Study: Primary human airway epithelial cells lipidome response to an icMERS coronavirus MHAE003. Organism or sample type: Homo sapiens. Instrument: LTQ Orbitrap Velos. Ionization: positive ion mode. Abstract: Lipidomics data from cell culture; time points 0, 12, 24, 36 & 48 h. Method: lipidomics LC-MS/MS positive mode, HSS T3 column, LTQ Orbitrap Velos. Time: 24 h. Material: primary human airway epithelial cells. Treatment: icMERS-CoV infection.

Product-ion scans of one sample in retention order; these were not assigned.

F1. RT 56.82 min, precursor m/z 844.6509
184.209[14];657.876[3];658.947[14];659.785[47];746.930[3];784.903[4];785.926[8];786.837[100];787.444[12];827.000[12]

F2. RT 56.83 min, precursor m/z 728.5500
95.086[8];292.300[5];293.303[7];337.273[61];338.277[100];339.280[62];340.292[7];390.276[10];391.279[18];392.282[8]

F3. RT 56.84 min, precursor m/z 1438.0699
577.745[72];578.743[100];579.748[54];718.071[4];718.790[44];719.797[73];720.783[41]

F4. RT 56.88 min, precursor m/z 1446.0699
390.400[23];577.685[54];578.789[100];579.692[52];718.666[40];719.736[55];720.710[17];726.857[26];727.792[43];728.711[32]

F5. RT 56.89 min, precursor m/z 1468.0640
106.920[9];184.073[100];361.273[9];577.517[12];1045.148[8];1162.155[11];1246.212[10];1259.940[9];1269.323[9];1297.978[10]

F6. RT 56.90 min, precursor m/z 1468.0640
361.446[9];390.406[35];577.730[71];601.750[11];627.818[19];718.661[45];750.030[9];750.798[100];768.891[12];967.177[14]

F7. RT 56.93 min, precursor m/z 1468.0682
390.405[17];577.721[17];578.750[15];603.728[100];726.750[54];744.745[66];750.801[12];751.814[21];752.766[20];993.143[15]

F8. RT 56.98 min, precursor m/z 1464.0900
577.751[47];578.760[76];579.804[25];603.763[68];604.775[100];605.767[46];719.786[44];744.817[44];745.817[66];746.873[45]

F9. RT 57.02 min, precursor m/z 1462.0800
577.727[72];603.730[100];604.620[3];718.713[49];744.703[75]

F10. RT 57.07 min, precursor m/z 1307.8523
745.963[24];769.052[67];770.867[41];786.839[28];791.973[37];897.956[24];1015.896[100];1017.227[26];1177.310[30];1289.367[54]

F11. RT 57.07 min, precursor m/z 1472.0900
603.790[67];604.807[100];605.785[51];726.838[39];727.856[51];728.837[31];744.775[53];745.837[62];746.816[32];995.158[17]

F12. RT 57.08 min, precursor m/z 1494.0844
390.455[23];603.749[100];627.820[33];732.764[12];734.863[32];744.749[53];750.800[81];760.771[35];768.762[27];993.138[17]
